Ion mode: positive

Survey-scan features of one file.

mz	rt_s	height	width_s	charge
608.590	980	1.5e2	8	-
575.482	981	1.5e2	6	-
487.380	981	1.5e2	21	-
449.374	981	1.4e2	73	-
445.321	981	1.9e2	18	-
572.453	981	1.8e2	8	-
485.377	981	1.5e2	29	-
570.458	982	1.8e2	14	-
607.283	982	1.3e3	4	1
606.276	982	4.7e2	5	-
526.421	982	1.6e2	4	-
528.406	983	2.1e2	5	-
563.485	983	1.4e2	5	-
528.408	984	2.2e2	18	-
552.539	984	1.4e2	4	-
562.515	985	1.4e2	15	-
876.655	986	1.5e2	8	1
570.450	986	1.8e2	3	-
482.415	987	2.0e2	15	-
578.540	987	1.9e2	7	-
580.559	987	1.5e2	5	-
572.442	987	1.5e2	3	-
620.595	987	1.5e2	26	-
556.445	988	1.5e2	16	-
832.629	988	2.2e2	8	1
788.603	989	3.0e2	8	1
465.397	989	1.7e2	5	-
498.395	989	1.5e2	30	-
608.592	989	1.5e2	12	-
526.422	990	1.7e2	4	-
423.353	990	1.5e2	15	-
101.068	990	4.2e2	132	-
485.380	990	1.6e2	13	-
445.323	990	1.6e2	8	-
566.549	990	1.5e2	13	-
396.330	990	1.5e2	47	-
702.545	991	1.7e2	24	-
463.389	991	1.6e2	45	-
496.458	991	1.4e2	6	-
744.576	991	3.5e2	8	1
542.428	991	1.4e2	47	-
491.415	992	1.5e2	12	-
549.471	993	1.6e2	10	-
700.552	993	4.1e2	9	1
447.318	993	3.6e2	4	-
526.429	993	2.0e2	16	-
586.477	994	1.6e2	21	-
580.566	994	1.5e2	8	-
594.580	994	1.6e2	47	-
570.460	995	2.0e2	20	-
658.508	995	1.8e2	18	-
656.528	995	4.4e2	9	1
550.505	996	1.7e2	7	-
612.500	997	4.0e2	8	1
615.498	997	1.6e2	13	-
617.475	997	1.5e2	6	-
668.198	997	1.9e2	4	-
592.561	997	1.7e2	28	-
617.467	997	1.4e2	6	-
667.193	998	2.2e2	3	-
669.196	998	1.7e2	4	1
531.421	998	1.5e2	6	-
568.473	998	3.9e2	7	1
667.188	998	2.3e2	5	-
566.538	998	1.8e2	6	-
589.475	998	1.7e2	5	-
658.515	998	1.7e2	11	-
529.410	999	2.2e2	5	-
569.469	999	1.8e2	13	-
579.515	999	1.6e2	4	-
503.414	999	1.5e2	5	-
576.518	999	1.4e2	5	-
524.454	1000	3.1e2	5	-
538.492	1000	2.1e2	13	-
552.532	1000	1.4e2	8	-
487.381	1000	1.5e2	4	-
468.396	1001	1.6e2	19	-
447.348	1001	1.6e2	14	-
550.511	1001	1.4e2	5	-
461.371	1001	1.4e2	15	-
480.423	1001	2.0e2	13	-
494.439	1001	1.5e2	23	-
485.378	1002	2.3e2	64	1
391.274	1002	1.7e3	4	-
392.283	1002	6.0e2	4	-
279.156	1002	2.3e2	5	1
413.260	1003	5.6e2	5	1
149.020	1003	4.9e2	4	1
803.535	1003	3.1e2	3	1
167.031	1003	1.8e2	4	-
441.360	1003	1.8e2	12	-
393.295	1004	2.8e2	3	-
371.306	1004	2.6e2	5	-
465.402	1005	1.5e2	14	-
600.495	1005	1.5e2	8	-
604.552	1005	1.4e2	5	-
572.457	1005	1.7e2	5	-
606.573	1006	1.6e2	5	-
580.564	1007	1.6e2	21	-
612.507	1007	1.7e2	25	-
590.547	1008	1.5e2	21	-
477.402	1008	1.5e2	8	-
594.577	1008	1.6e2	3	-
455.393	1008	1.5e2	11	-
618.575	1009	1.5e2	5	-
610.176	1009	1.4e3	8	1
624.193	1009	2.6e2	8	1
529.423	1009	1.7e2	5	-
603.509	1010	1.4e2	8	-
613.177	1010	2.6e2	4	1
620.593	1010	1.4e2	6	-
503.413	1010	1.4e2	9	-
451.389	1011	1.4e2	21	-
440.355	1012	2.3e2	16	-
570.454	1012	1.9e2	8	-
577.495	1012	1.5e2	4	-
564.528	1012	1.6e2	9	-
572.446	1013	1.9e2	5	-
524.468	1013	1.8e2	4	-
548.495	1013	1.4e2	11	-
489.403	1013	1.6e2	7	-
606.577	1014	1.7e2	9	-
519.440	1014	1.4e2	5	-
484.383	1015	2.5e2	4	-
600.488	1015	1.6e2	6	-
565.499	1015	1.6e2	4	-
594.582	1015	1.7e2	6	-
571.465	1015	1.6e2	4	-
447.356	1015	1.5e2	14	-
586.483	1015	1.4e2	4	-
618.566	1016	1.6e2	3	-
614.485	1016	1.9e2	4	-
658.516	1017	2.2e2	17	-
517.428	1017	1.7e2	13	-
562.504	1017	1.5e2	3	-
549.468	1017	1.5e2	7	-
536.157	1019	1.1e3	5	1
454.372	1020	1.7e2	14	-
614.494	1022	2.4e2	33	-
702.208	1022	2.0e2	3	1
590.541	1022	1.8e2	10	-
527.424	1022	1.4e2	6	-
440.356	1023	2.7e2	52	-
493.430	1023	1.6e2	47	-
574.502	1023	1.4e2	12	-
604.551	1023	2.1e2	12	-
603.518	1023	1.8e2	8	-
461.372	1023	1.6e2	13	-
628.529	1023	1.6e2	8	-
588.520	1023	1.5e2	3	-
338.315	1024	2.4e3	2	-
339.336	1024	1.4e3	5	-
675.667	1024	9.3e2	4	1
338.782	1024	2.6e2	3	-
489.398	1024	2.0e2	11	-
340.352	1024	2.0e2	4	-
600.494	1024	1.9e2	25	-
321.310	1024	1.8e2	4	-
338.864	1024	1.8e2	2	-
602.526	1024	1.8e2	11	-
496.439	1024	1.8e2	6	-
557.452	1024	1.7e2	13	-
538.517	1024	1.7e2	11	-
702.545	1024	1.6e2	6	1
520.457	1024	1.5e2	7	-
228.191	1024	2.3e2	5	-
580.561	1024	2.2e2	21	-
617.513	1024	2.0e2	22	-
566.548	1024	1.7e2	13	-
601.491	1024	1.7e2	21	-
481.427	1024	1.6e2	21	-
463.385	1024	1.6e2	7	-
473.366	1024	1.6e2	34	-
501.405	1024	1.4e2	6	-
572.450	1025	2.3e2	17	-
614.488	1025	2.1e2	3	-
578.540	1025	2.1e2	23	-
482.414	1025	2.1e2	30	-
594.570	1025	2.1e2	8	-
615.500	1025	1.9e2	21	-
477.403	1025	1.8e2	30	-
548.487	1025	1.7e2	6	-
556.443	1025	1.5e2	23	-
570.461	1025	2.3e2	53	-
634.608	1025	1.7e2	12	-
656.548	1025	1.7e2	24	-
494.439	1025	1.5e2	5	-
447.355	1025	1.4e2	29	-
454.391	1026	3.0e2	3	-
526.425	1026	2.0e2	22	-
565.504	1026	1.9e2	3	-
531.431	1026	1.6e2	7	-
592.549	1026	2.2e2	8	-
524.479	1026	2.1e2	11	-
468.396	1026	1.9e2	33	-
622.609	1026	1.8e2	17	-
463.392	1026	1.7e2	10	-
487.379	1026	1.7e2	18	-
642.543	1026	1.5e2	9	-
441.374	1026	1.4e2	6	-
